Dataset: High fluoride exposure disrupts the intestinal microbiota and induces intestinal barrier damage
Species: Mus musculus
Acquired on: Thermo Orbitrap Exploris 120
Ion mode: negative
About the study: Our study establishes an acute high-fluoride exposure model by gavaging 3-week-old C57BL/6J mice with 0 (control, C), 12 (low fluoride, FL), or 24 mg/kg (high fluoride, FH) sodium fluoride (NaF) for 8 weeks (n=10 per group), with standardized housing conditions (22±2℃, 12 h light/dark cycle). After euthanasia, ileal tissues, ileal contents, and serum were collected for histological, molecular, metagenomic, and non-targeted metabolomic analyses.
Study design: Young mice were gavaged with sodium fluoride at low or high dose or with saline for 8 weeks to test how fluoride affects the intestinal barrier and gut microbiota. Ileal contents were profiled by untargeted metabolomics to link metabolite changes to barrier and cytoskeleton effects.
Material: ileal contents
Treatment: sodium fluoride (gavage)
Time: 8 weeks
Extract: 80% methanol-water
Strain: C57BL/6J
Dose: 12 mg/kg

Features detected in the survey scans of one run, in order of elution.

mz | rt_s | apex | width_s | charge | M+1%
379.2117 | 220 | 1.4e6 | 3 | 1 | 25
579.3754 | 220 | 4.7e5 | 2 | 1 | 39
121.0292 | 221 | 1.6e6 | 2 | 1 | 8
307.1214 | 221 | 9.5e5 | 3 | 1 | 12
388.1425 | 221 | 6.9e5 | 2 | 1 | 25
376.1425 | 221 | 4.9e5 | 6 | - | -
392.1374 | 221 | 5.7e5 | 3 | 1 | 19
172.0975 | 221 | 1.2e6 | 2 | 1 | 9
203.0015 | 221 | 5.6e5 | 4 | - | -
353.0690 | 221 | 3.9e5 | 3 | 1 | 19
378.1582 | 222 | 1.9e6 | 3 | 1 | 18
513.1551 | 222 | 3.8e5 | 3 | 1 | 22
320.1166 | 222 | 1.6e6 | 4 | 1 | 17
240.1236 | 222 | 1.3e6 | 3 | 1 | 15
241.1076 | 222 | 9.3e5 | 2 | 1 | 14
361.2221 | 222 | 5.5e5 | 2 | 1 | 16
406.1529 | 222 | 4.8e5 | 4 | 1 | 30
336.0905 | 222 | 4.2e5 | 2 | 1 | 21
208.0611 | 222 | 3.8e5 | 2 | - | -
214.1081 | 222 | 4.4e5 | 3 | - | -
207.0693 | 222 | 4.3e5 | 4 | - | -
306.1374 | 223 | 6.2e5 | 3 | 1 | 16
625.1764 | 223 | 4.6e5 | 2 | 1 | 37
511.1481 | 223 | 4.6e5 | 4 | 1 | 25
369.0640 | 223 | 1.7e6 | 3 | 1 | 17
316.1660 | 223 | 6.5e5 | 2 | 1 | 18
173.0815 | 224 | 1.2e6 | 2 | 1 | 9
527.2848 | 224 | 4.0e5 | 2 | - | -
163.0396 | 225 | 1.1e6 | 3 | 1 | 12
344.1162 | 225 | 1.0e6 | 2 | 1 | 18
262.1112 | 225 | 1.3e6 | 3 | 1 | 12
413.1233 | 225 | 8.8e5 | 3 | 1 | 21
362.1634 | 225 | 6.3e5 | 5 | 1 | 18
250.1078 | 225 | 5.6e5 | 2 | - | -
231.0769 | 225 | 4.8e5 | 2 | - | -
425.2169 | 225 | 4.4e5 | 3 | 1 | 26
389.1234 | 225 | 4.3e5 | 3 | 1 | 23
184.0975 | 225 | 4.2e5 | 5 | - | -
442.2070 | 225 | 3.8e5 | 2 | 1 | 26
242.1392 | 225 | 2.6e6 | 2 | - | -
